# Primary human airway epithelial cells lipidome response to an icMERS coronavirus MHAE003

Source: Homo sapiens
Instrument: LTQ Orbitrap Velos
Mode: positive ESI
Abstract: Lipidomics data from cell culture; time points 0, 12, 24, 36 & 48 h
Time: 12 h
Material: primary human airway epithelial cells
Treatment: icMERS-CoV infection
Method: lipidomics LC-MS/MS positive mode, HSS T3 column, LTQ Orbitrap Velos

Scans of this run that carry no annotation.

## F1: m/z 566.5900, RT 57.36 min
503.7355(5)|510.5392(11)|531.6761(5)|547.7564(6)|548.7954(71)|
549.7125(100)

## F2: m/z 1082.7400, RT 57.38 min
441.5244(3)|496.5527(2)|498.5774(3)|522.5253(3)|576.6431(12)|
577.8663(12)|578.7886(19)|595.8429(2)|596.6968(3)|740.9371(5)|
902.0269(3)|903.0560(5)|921.0841(7)|1037.8225(4)|1039.0139(3)|
1065.0082(100)|1066.0206(6)|1072.4474(2)

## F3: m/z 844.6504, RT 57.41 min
184.1895(6)|364.4105(3)|429.4485(2)|505.5209(8)|589.8785(6)|
657.8096(8)|658.8365(17)|659.7723(100)|661.7098(4)|684.4648(3)|
732.9880(2)|746.8796(2)|763.9047(2)|786.8652(53)|788.0920(7)|
810.9211(2)|827.0212(17)|827.9058(3)

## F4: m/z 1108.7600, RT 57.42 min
364.2599(63)|501.5224(80)|502.9429(34)|540.9155(63)|548.4460(74)|
550.4904(31)|677.9149(27)|826.9056(35)|928.5458(34)|947.1184(47)|
952.8953(29)|961.1259(65)|968.0508(100)|1014.9747(58)|1049.3815(45)|
1073.9102(73)|1078.8350(35)|1091.1543(68)

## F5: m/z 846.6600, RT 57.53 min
184.1229(100)|184.8597(17)|556.6848(3)|562.5428(1)|564.4886(1)|
660.0053(4)|660.9346(3)|661.8295(32)|663.8214(1)|761.8647(2)|
784.0614(1)|786.9088(3)|787.8638(5)|789.0139(4)|790.8567(1)|
828.0060(2)|828.9712(17)|830.1682(1)

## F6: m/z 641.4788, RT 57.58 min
256.2595(5)|264.2878(5)|267.3286(6)|283.3356(100)|284.2535(19)|
353.7322(4)|510.6562(8)|524.8484(9)|567.6881(9)|581.8145(7)|
583.7678(5)|584.7058(8)|585.5898(58)|604.9370(4)|605.9039(7)|
622.8486(97)|623.7955(100)|624.6531(18)

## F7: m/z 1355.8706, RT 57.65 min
569.1027(9)|569.9275(7)|583.1444(4)|666.8018(7)|718.9243(2)|
770.6177(21)|771.9613(4)|772.8442(4)|786.9252(80)|787.8214(100)|
788.9216(23)|870.0022(2)|1065.0237(13)|1065.9908(2)|1153.1942(7)|
1311.5681(2)|1312.8369(2)|1338.3970(11)

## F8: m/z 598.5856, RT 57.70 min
230.2386(5)|248.2794(10)|292.3298(5)|467.7082(3)|475.6850(3)|
482.7575(5)|486.4853(4)|510.7139(5)|535.8059(5)|538.7904(4)|
540.8613(22)|541.7209(7)|542.5944(47)|553.8698(5)|562.6635(3)|
564.9711(3)|580.6454(100)|581.7000(13)

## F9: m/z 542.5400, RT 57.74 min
95.0852(3)|109.1012(2)|256.2628(7)|257.2660(11)|258.2694(5)|
266.2834(9)|267.2871(16)|268.2905(6)|284.2942(16)|285.2975(26)|
286.3004(14)|302.3039(3)|303.3085(4)|304.3111(3)|506.5196(7)|
522.5208(3)|523.5173(2)|524.5297(100)

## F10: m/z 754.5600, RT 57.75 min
363.4402(17)|365.4331(18)|388.4346(3)|390.4532(72)|391.4300(100)|
392.4140(55)|393.2232(2)|440.7734(2)|586.7505(1)|613.7892(2)|
695.6896(5)|711.8473(2)|735.8445(7)|736.8107(34)|737.8259(1)

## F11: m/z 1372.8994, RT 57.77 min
497.5132(8)|586.9056(5)|620.7852(6)|647.1002(6)|698.6870(6)|
707.0842(6)|744.9822(5)|752.9451(9)|760.9755(9)|762.9557(6)|
787.0219(46)|788.0323(100)|788.9841(86)|790.0607(6)|806.8905(8)|
1082.1354(5)|1251.2494(5)|1313.3208(6)

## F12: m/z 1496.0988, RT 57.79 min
603.7498(100)|611.8409(7)|629.7863(42)|720.8827(4)|721.9562(5)|
726.7558(13)|734.9062(7)|744.1959(7)|744.8082(64)|752.7541(77)|
761.9009(2)|769.3644(2)|770.8307(24)|774.9122(3)|775.9408(6)|
993.0919(23)|1019.1893(4)|1436.7042(3)

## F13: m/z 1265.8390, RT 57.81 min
635.4678(41)|649.0576(39)|715.5289(100)|730.8558(67)|813.0153(57)|
941.9919(75)|974.2131(64)|975.0398(42)|975.7072(79)|980.7972(39)|
1054.0548(51)|1063.1218(65)|1104.9830(67)|1113.3514(59)|1154.0024(43)|
1205.2694(39)|1232.4120(59)|1249.0773(40)

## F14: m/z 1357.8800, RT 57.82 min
718.6662(5)|721.9452(5)|762.9727(5)|774.8269(100)|775.9027(6)|
787.9017(5)|789.0597(8)|789.9977(5)|801.2780(3)|818.7614(3)|
860.1384(4)|955.1201(3)|1060.2294(4)|1066.1617(7)|1196.0593(4)|
1218.1293(3)|1298.5892(5)|1340.6960(5)

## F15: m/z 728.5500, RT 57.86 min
337.4183(5)|338.4095(7)|339.4102(6)|364.4152(100)|365.4024(85)|
366.3954(19)|388.4199(6)|389.4041(9)|390.4104(39)|391.4105(33)|
392.4221(11)|586.7989(4)|587.7242(100)|588.4113(5)|669.8577(1)|
709.7584(30)|710.7701(24)|711.8082(1)

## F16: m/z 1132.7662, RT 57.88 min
421.4213(17)|504.5243(11)|529.5570(11)|556.4545(14)|628.9644(51)|
629.6979(10)|646.9154(42)|648.8896(9)|682.9860(14)|878.9827(10)|
909.2120(18)|962.9645(18)|971.0073(33)|979.9520(13)|1021.2660(58)|
1088.2915(14)|1114.2974(19)|1115.1409(100)

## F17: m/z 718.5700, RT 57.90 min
184.1155(82)|478.5120(7)|577.7050(100)|578.6726(2)

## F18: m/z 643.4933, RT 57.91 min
256.3157(7)|283.3366(82)|284.3336(48)|414.3731(6)|569.6718(9)|
583.6501(8)|584.7279(6)|585.8070(33)|586.6771(19)|587.6433(20)|
597.7609(7)|598.7510(6)|607.7836(10)|608.6852(7)|615.9780(7)|
624.8148(34)|625.7650(100)|626.6199(8)

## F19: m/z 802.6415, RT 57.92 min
184.2139(72)|185.2105(12)|186.2326(4)|439.5090(5)|453.5367(7)|
499.4727(11)|520.4373(2)|603.8143(13)|617.8083(24)|661.9049(30)|
690.6558(3)|703.8132(2)|741.8698(8)|742.8894(4)|744.1178(24)|
744.8140(100)|745.7169(3)|784.8065(36)

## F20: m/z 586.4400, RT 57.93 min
296.3301(29)|297.3335(42)|299.3161(15)|300.3187(13)|441.4483(45)|
442.4507(13)|455.4630(26)|469.4792(13)|473.3175(22)|474.3197(99)|
511.5260(14)|525.5415(14)|529.3798(14)|530.3826(100)|539.5580(21)|
567.5893(45)|568.5965(19)|586.4421(38)

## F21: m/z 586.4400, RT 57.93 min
285.3551(2)|410.6676(2)|437.6747(2)|440.7229(5)|465.7805(2)|
473.4940(2)|474.4705(9)|483.7013(2)|497.6670(4)|511.7948(4)|
525.7448(5)|529.5944(17)|530.5660(100)|531.4811(3)|539.7334(6)|
540.7876(2)|567.7976(48)|568.7758(19)

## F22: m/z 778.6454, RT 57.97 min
95.0852(3)|97.1013(1)|106.9157(1)|109.1002(1)|120.9657(4)|
121.1007(1)|124.9996(3)|164.0078(7)|184.0728(100)|185.0765(27)|
186.0773(24)|187.0802(6)|218.0573(5)|246.0893(2)|265.2508(1)|
391.3189(2)|615.5339(4)|637.5134(12)

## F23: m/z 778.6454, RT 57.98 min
184.1585(26)|185.1113(10)|186.1384(7)|388.4405(24)|390.4631(14)|
414.4243(4)|593.7847(13)|637.0194(5)|637.8198(100)|691.6898(4)|
719.8062(4)|720.8940(6)|734.8906(5)|735.7993(21)|743.8025(8)|
759.9580(6)|760.8840(24)|761.8867(6)

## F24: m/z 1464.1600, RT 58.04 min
718.8347(7)|719.8668(6)|720.8625(100)|722.0024(3)|733.8467(1)|
734.8649(12)|743.5635(1)|744.8489(71)|745.8638(8)|746.9573(2)|
758.8910(11)|904.0297(4)|927.8917(6)|928.8611(1)|1405.5537(4)

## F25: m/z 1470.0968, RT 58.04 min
106.9176(5)|184.0726(100)|185.0767(14)|186.0757(8)|214.9465(4)|
255.9036(4)|532.3724(4)|553.2712(4)|603.5359(10)|915.6141(5)|
1233.5455(6)|1262.2828(4)|1262.5585(6)|1269.4823(5)|1298.1316(8)

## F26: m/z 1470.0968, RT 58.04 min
364.3834(13)|585.8323(4)|603.7264(100)|604.6672(3)|629.8102(3)|
720.9096(2)|721.9639(3)|722.8571(3)|726.0140(2)|726.7637(38)|
743.0054(2)|744.7312(66)|745.8231(2)|747.9080(2)|748.8193(5)|
752.8547(2)|770.8785(2)|967.0504(13)

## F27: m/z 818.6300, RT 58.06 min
184.1393(3)|480.5772(2)|631.8447(8)|632.8417(11)|633.8115(100)|
634.4160(5)|677.8290(2)|706.8821(2)|759.6918(21)|760.7838(2)|
775.7582(2)|800.9886(7)|801.9149(1)

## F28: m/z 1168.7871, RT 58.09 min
239.2726(11)|540.4898(12)|549.4672(12)|584.7927(77)|585.6328(10)|
664.9784(22)|682.9802(14)|739.9159(16)|814.8091(18)|830.8566(10)|
845.1379(10)|890.4817(12)|952.9905(17)|1003.2958(26)|1007.1902(98)|
1132.8444(19)|1150.9021(100)|1152.1053(47)

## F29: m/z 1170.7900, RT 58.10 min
490.3723(36)|585.7375(46)|610.6127(68)|647.0172(39)|683.8679(61)|
684.7950(80)|765.3184(48)|787.8235(54)|797.7732(43)|833.7296(36)|
889.1498(46)|945.0051(55)|983.1981(35)|991.0708(54)|1069.8511(42)|
1135.6724(38)|1153.2186(100)|1154.4055(59)

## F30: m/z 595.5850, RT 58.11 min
355.1577(10)|437.7181(2)|477.7510(4)|532.7997(3)|533.8589(2)|
535.8131(2)|537.6996(100)|538.7026(5)|539.6447(12)|549.9392(2)|
550.6835(3)|558.7639(2)|559.7480(4)|560.7169(1)|564.8389(3)|
576.7643(31)|577.7822(51)|578.6829(12)

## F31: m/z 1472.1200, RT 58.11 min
365.4118(9)|587.7100(5)|603.7373(81)|604.8494(100)|605.7516(46)|
629.8289(14)|726.8417(38)|727.8735(58)|728.7979(33)|744.8671(47)|
745.7634(98)|746.8159(56)|749.8198(8)|770.8965(17)|796.8853(5)|
967.2301(8)|968.4098(8)|969.1719(16)

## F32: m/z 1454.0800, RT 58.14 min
363.4173(12)|364.4046(46)|365.4032(18)|585.7238(4)|586.8829(7)|
587.7875(5)|709.8154(4)|720.9772(11)|726.1100(6)|726.7941(59)|
727.7618(100)|728.7222(53)|729.3653(3)|746.7913(4)|752.9440(3)|
949.0909(6)|950.1017(16)|951.1533(16)

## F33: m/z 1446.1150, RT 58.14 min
364.3627(12)|577.8944(9)|578.8043(4)|603.6516(10)|629.7319(100)|
676.7107(16)|702.8553(8)|714.9146(4)|719.7225(4)|720.8365(6)|
726.7714(12)|727.7487(5)|728.8018(6)|744.8270(10)|770.7986(78)|
792.8524(4)|993.1664(10)|1386.4486(5)

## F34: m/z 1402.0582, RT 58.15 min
363.4080(16)|365.3854(16)|535.7287(8)|585.8368(8)|586.8627(5)|
659.8836(4)|676.7695(40)|677.7490(20)|708.8458(4)|709.8870(12)|
720.9366(7)|726.7396(84)|727.7709(100)|746.9291(12)|899.1119(10)|
900.1261(12)|949.3663(5)|950.0834(22)

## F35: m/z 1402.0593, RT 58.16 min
364.3403(56)|535.7775(10)|585.7365(15)|658.6538(3)|676.8054(49)|
677.7790(3)|708.8948(5)|725.4058(4)|726.7639(100)|727.7189(4)|
744.8084(4)|745.9562(3)|746.9441(8)|833.8989(3)|899.1003(17)|
948.2493(6)|949.0981(16)|1384.1290(3)

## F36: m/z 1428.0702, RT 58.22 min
339.3347(6)|363.3751(9)|364.3600(38)|390.3866(9)|486.4739(2)|
561.6732(8)|585.7113(9)|676.7704(3)|701.7418(4)|702.8088(54)|
708.8231(5)|726.6896(100)|727.8882(3)|752.8561(7)|924.3623(2)|
925.0393(19)|949.1095(15)|975.1145(8)

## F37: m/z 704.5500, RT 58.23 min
184.0726(35)|185.0759(2)|266.2814(3)|267.2862(3)|268.2904(3)|
313.2725(29)|314.2758(37)|315.2790(21)|339.2882(61)|340.2916(100)|
341.2941(67)|364.2601(9)|365.2631(18)|366.2647(8)|390.2757(2)|
391.2790(6)|392.2832(3)|686.5279(3)

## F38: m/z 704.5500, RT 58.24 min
184.1217(3)|313.3521(5)|314.3803(5)|315.3741(3)|339.4194(16)|
340.4204(25)|341.3836(13)|364.3942(74)|365.3918(100)|366.3751(49)|
367.1351(1)|390.4305(26)|391.4050(38)|392.4102(21)|685.7744(22)|
686.8488(35)

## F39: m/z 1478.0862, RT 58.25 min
363.4294(21)|364.3728(22)|365.3774(7)|390.4230(43)|585.8723(10)|
726.7191(37)|727.8627(53)|732.7084(14)|734.7847(9)|744.9764(8)|
745.9153(9)|746.9154(24)|752.8680(78)|753.8712(100)|758.8991(8)|
760.8710(10)|975.0873(22)|976.0573(27)

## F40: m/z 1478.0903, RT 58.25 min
364.4197(13)|390.3377(30)|486.6885(3)|585.7698(9)|611.8456(10)|
708.7113(3)|726.0996(6)|726.7567(49)|732.7986(7)|733.8490(3)|
734.8188(6)|744.8250(5)|746.7371(9)|752.7582(100)|758.9092(2)|
761.1587(3)|775.9472(3)|975.0315(17)

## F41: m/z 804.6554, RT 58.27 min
184.0984(6)|421.4834(3)|455.5486(4)|606.7704(16)|619.9862(6)|
620.8405(31)|663.8744(13)|664.7711(100)|693.7610(3)|729.8953(3)|
744.7697(4)|745.9667(7)|746.7947(11)|747.8436(7)|749.8279(4)|
787.2417(3)|787.9882(21)|788.8960(8)

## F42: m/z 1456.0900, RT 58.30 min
363.4219(11)|364.4301(23)|391.4681(28)|561.8325(10)|612.8207(14)|
613.8154(9)|702.7565(36)|703.7388(37)|704.7688(16)|735.7446(8)|
752.7616(62)|753.7972(100)|754.7708(72)|952.0820(12)|953.0906(14)|
976.1732(12)|977.1409(14)|1003.2240(9)

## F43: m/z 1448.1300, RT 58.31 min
339.3914(5)|504.5747(12)|603.8013(46)|604.7751(60)|605.7993(33)|
617.7833(5)|629.9813(8)|702.9268(9)|703.8541(20)|704.9221(9)|
744.8507(57)|745.8930(71)|746.8178(100)|770.8946(8)|968.0217(6)|
969.1656(10)|994.6356(7)|1387.6857(7)

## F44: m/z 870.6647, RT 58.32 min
184.1624(12)|310.3167(3)|464.5530(5)|614.8859(4)|615.7791(8)|
676.8690(3)|684.8766(5)|685.8641(100)|731.8831(2)|754.8293(4)|
757.9374(3)|758.9617(4)|807.7983(6)|810.9352(3)|812.9641(34)|
851.9950(3)|852.8689(18)|854.0979(3)

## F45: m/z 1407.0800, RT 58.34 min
340.3916(15)|341.4180(10)|364.3721(37)|365.2899(42)|366.3088(17)|
562.6918(19)|563.7684(12)|684.8016(7)|702.8046(56)|703.7725(100)|
704.8328(88)|705.8483(42)|839.0038(13)|840.0044(6)|925.0708(6)|
926.1694(25)|927.0778(17)|928.0122(19)

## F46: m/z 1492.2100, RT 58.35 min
605.8065(1)|702.7374(2)|720.8153(2)|721.9305(2)|744.8243(9)|
745.8683(9)|746.8401(100)|747.8445(16)|748.8563(3)|759.9008(2)|
760.8509(17)|761.9077(2)|770.8821(2)|771.8754(2)|928.9224(2)|
929.9438(10)|930.9923(2)|1433.5249(3)

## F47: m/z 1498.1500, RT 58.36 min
603.7206(4)|604.7480(6)|630.7174(3)|655.7618(100)|656.7079(4)|
702.7656(8)|744.8995(5)|745.8699(7)|746.8595(13)|747.8763(4)|
748.9146(5)|749.8947(4)|752.8710(4)|754.7378(2)|795.9531(7)|
796.8044(74)|797.6887(2)|1019.0765(5)

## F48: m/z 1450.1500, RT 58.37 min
364.7358(15)|504.6083(18)|505.5223(20)|605.6887(34)|606.9955(22)|
607.8608(20)|702.9550(14)|703.9196(15)|705.9435(39)|724.8258(52)|
744.8928(15)|745.8420(18)|746.7664(52)|747.9034(82)|748.7968(100)|
1382.6613(15)|1389.4213(20)|1392.2772(13)

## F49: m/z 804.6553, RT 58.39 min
185.1083(8)|454.4165(8)|500.4407(7)|501.4818(7)|514.0261(7)|
550.6422(11)|605.9286(22)|619.8719(27)|663.8334(100)|666.8545(5)|
692.8799(9)|702.7994(6)|703.8372(7)|742.1653(8)|745.9816(7)|
746.9773(19)|761.8937(9)|786.8771(12)

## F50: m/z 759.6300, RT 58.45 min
184.1055(100)|185.0996(1)|617.8080(2)|618.7404(37)|741.8525(16)

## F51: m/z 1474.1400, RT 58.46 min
562.7169(3)|604.7812(6)|629.7664(61)|630.8427(100)|631.8387(46)|
702.9200(19)|703.8523(24)|704.7843(15)|744.8262(3)|747.1429(4)|
770.7184(53)|771.8080(86)|772.8268(61)|993.4270(4)|994.1846(12)|
995.1832(12)|1429.2528(2)|1452.1433(5)

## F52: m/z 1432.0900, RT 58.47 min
392.3933(8)|562.7560(16)|563.8383(15)|587.6057(9)|588.8327(14)|
589.8923(8)|702.0604(6)|702.8259(25)|703.7910(61)|704.9094(38)|
711.8428(7)|728.8082(94)|729.8208(100)|730.8932(92)|747.8818(10)|
951.1053(13)|952.0970(44)|953.1555(67)

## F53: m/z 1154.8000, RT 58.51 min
487.7042(11)|538.4384(17)|567.9154(15)|568.8765(26)|596.8333(10)|
613.7396(14)|632.9014(31)|650.9183(13)|666.9774(58)|667.9725(50)|
669.1674(17)|673.6206(20)|812.8961(16)|828.7804(24)|830.1885(31)|
970.2662(16)|1042.1239(11)|1137.2736(100)

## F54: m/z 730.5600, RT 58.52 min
95.0853(3)|97.1012(2)|109.1009(1)|121.1010(1)|184.0727(16)|
266.2549(2)|292.2993(2)|293.3014(2)|339.2885(61)|340.2919(100)|
341.2944(54)|390.2749(10)|391.2791(15)|392.2819(11)|465.3136(1)|
712.5588(2)

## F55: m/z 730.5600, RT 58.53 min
339.3842(15)|340.4099(22)|341.3939(6)|390.4143(84)|391.3961(100)|
392.3946(31)|561.7489(1)|589.8774(1)|711.7701(26)|712.7833(16)

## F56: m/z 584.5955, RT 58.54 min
328.4050(3)|410.6599(1)|422.6721(1)|436.6931(2)|450.6665(2)|
464.8039(2)|482.6881(3)|496.7021(4)|510.6822(5)|522.8420(2)|
524.7340(5)|529.5536(5)|538.8010(7)|548.8020(4)|550.8090(7)|
565.9111(3)|566.7862(100)|567.8194(4)

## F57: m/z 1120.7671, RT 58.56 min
338.1337(31)|381.7448(31)|516.9410(50)|532.9713(21)|655.6021(21)|
783.0270(26)|833.5850(54)|839.0040(29)|895.0261(24)|935.1340(23)|
967.3186(22)|972.0863(23)|1009.2167(38)|1061.7052(51)|1085.2194(30)|
1088.1244(33)|1095.6289(29)|1103.1855(100)

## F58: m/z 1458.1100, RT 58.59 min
340.3768(5)|390.4655(47)|391.4199(22)|392.4660(7)|587.8483(13)|
588.7846(15)|589.8258(9)|710.9720(3)|711.9327(8)|712.9073(2)|
728.7643(54)|729.7717(100)|730.8267(44)|756.0043(3)|756.7181(4)|
977.0431(9)|978.1156(15)|979.1282(22)

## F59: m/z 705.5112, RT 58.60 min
184.1973(81)|339.4141(12)|364.4230(37)|365.4492(100)|366.4294(89)|
392.9051(5)|563.8604(9)|564.7792(68)|565.7477(41)|608.8289(5)|
647.7769(7)|648.8505(6)|649.6869(35)|650.7983(29)|661.6481(24)|
686.0450(5)|687.8096(74)|688.8900(37)

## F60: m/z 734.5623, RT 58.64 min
184.1176(100)|184.9235(11)|371.2820(1)|391.4002(2)|393.4453(3)|
395.3978(1)|496.3989(2)|549.6948(2)|591.8765(2)|592.7007(11)|
593.7004(13)|609.6525(2)|647.7080(15)|673.7301(2)|676.0332(2)|
715.8893(4)|716.8663(6)|717.8237(2)

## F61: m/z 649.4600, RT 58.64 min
536.5125(4)|537.5008(7)|591.6934(2)|592.6609(31)|593.5842(100)|
594.4658(2)|630.8314(4)|631.8275(3)

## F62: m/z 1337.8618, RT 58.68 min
309.3282(13)|520.6208(9)|566.8984(29)|568.8182(7)|735.8769(12)|
770.8818(56)|771.9637(34)|772.8844(100)|785.8843(7)|955.0625(14)|
971.8898(16)|1010.0652(11)|1012.6958(8)|1117.3566(18)|1174.8398(9)|
1278.2621(10)|1319.6151(13)|1320.4750(21)

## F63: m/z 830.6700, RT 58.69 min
104.9352(4)|113.0520(4)|121.1008(5)|135.1440(4)|168.9567(5)|
184.0729(100)|185.0766(13)|201.9874(4)|246.0877(15)|247.9419(4)|
299.2746(5)|398.7651(4)|407.4713(4)|502.9421(4)|730.4559(4)|
738.9023(4)|771.1708(4)|809.5981(4)

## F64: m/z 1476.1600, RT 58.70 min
393.8161(17)|590.7754(21)|605.8464(16)|629.8668(43)|630.9008(100)|
631.7739(37)|632.6238(24)|704.8345(33)|705.9420(17)|746.9640(39)|
747.9608(24)|748.8636(32)|771.0792(41)|771.9495(51)|772.8779(73)|
773.8966(37)|1107.4072(21)|1335.5131(23)

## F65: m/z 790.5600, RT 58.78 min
184.2094(72)|185.1811(14)|186.1658(4)|605.1315(3)|605.7785(100)|
606.4648(5)|773.0001(1)

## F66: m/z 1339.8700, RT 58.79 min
548.8262(5)|550.9321(5)|566.6869(6)|585.5319(6)|587.9744(3)|
745.8298(6)|750.8540(3)|764.0051(6)|771.0779(8)|772.7368(100)|
773.8091(18)|774.8403(15)|856.8186(5)|1055.8757(5)|1062.1974(11)|
1119.9730(5)|1228.6398(6)|1309.7233(12)

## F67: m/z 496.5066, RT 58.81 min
143.0506(4)|149.0694(5)|184.0963(4)|301.6965(5)|324.7101(5)|
398.7103(4)|411.4381(3)|422.6651(20)|426.7834(3)|437.5130(3)|
440.4024(16)|441.4152(3)|448.7505(4)|450.6577(5)|466.6945(29)|
468.7209(4)|477.7463(7)|478.6888(100)

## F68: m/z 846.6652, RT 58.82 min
104.1069(34)|106.9171(3)|128.1019(3)|184.0728(100)|185.1077(3)|
200.9333(3)|228.9181(3)|246.0889(3)|266.9104(3)|283.2607(4)|
286.3507(3)|309.2769(4)|465.5271(2)|533.2023(3)|661.6020(11)|
741.2857(2)|846.6534(18)

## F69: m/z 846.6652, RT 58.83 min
262.3276(1)|564.6970(2)|659.1051(1)|659.9080(10)|660.8748(13)|
661.8769(100)|662.8747(2)|684.9608(2)|705.9094(8)|785.8279(1)|
786.9524(1)|787.9758(4)|788.9690(10)|828.9354(7)|830.0009(4)

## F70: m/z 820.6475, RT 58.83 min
104.1069(9)|115.1130(1)|120.9658(2)|123.0040(1)|124.9993(2)|
155.8453(1)|164.0093(2)|184.0728(100)|186.0765(2)|246.0889(4)|
255.2312(74)|260.1045(2)|264.2638(1)|283.2625(69)|311.2937(68)|
657.5805(2)|677.8914(1)|679.5541(5)

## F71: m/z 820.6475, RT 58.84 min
184.1035(37)|246.2770(7)|256.2975(8)|312.0114(15)|633.9485(16)|
634.8098(19)|635.8997(85)|678.8276(6)|679.8030(100)|722.8605(5)|
761.0221(5)|761.8505(24)|762.8911(28)|777.7997(29)|784.8822(5)|
802.3154(10)|802.9600(84)|803.9235(7)

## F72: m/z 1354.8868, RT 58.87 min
548.8968(4)|566.9008(12)|568.8361(5)|584.8536(7)|747.0596(9)|
770.8535(83)|771.9337(39)|773.7445(4)|785.1125(5)|786.9017(24)|
788.0482(8)|788.9591(100)|789.9298(71)|791.3188(4)|845.3597(6)|
871.3953(6)|875.9382(4)|1337.5347(4)

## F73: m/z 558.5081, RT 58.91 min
219.2762(16)|285.3524(58)|313.3559(57)|328.3333(12)|427.6949(8)|
434.7903(3)|439.8934(3)|442.6551(4)|497.8574(4)|499.7163(3)|
500.6698(4)|501.6812(4)|522.8029(3)|523.6450(100)|524.4791(5)|
539.7424(72)|540.7479(84)|541.6466(94)

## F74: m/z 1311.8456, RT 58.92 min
397.3295(4)|536.5344(4)|566.8622(22)|570.2636(6)|594.8684(4)|
603.5383(4)|744.9042(7)|745.9903(16)|746.9692(100)|748.0649(7)|
828.8992(5)|877.9780(4)|1056.1470(11)|1061.9846(4)|1254.3607(4)|
1256.2247(4)|1273.3597(4)|1294.2705(13)
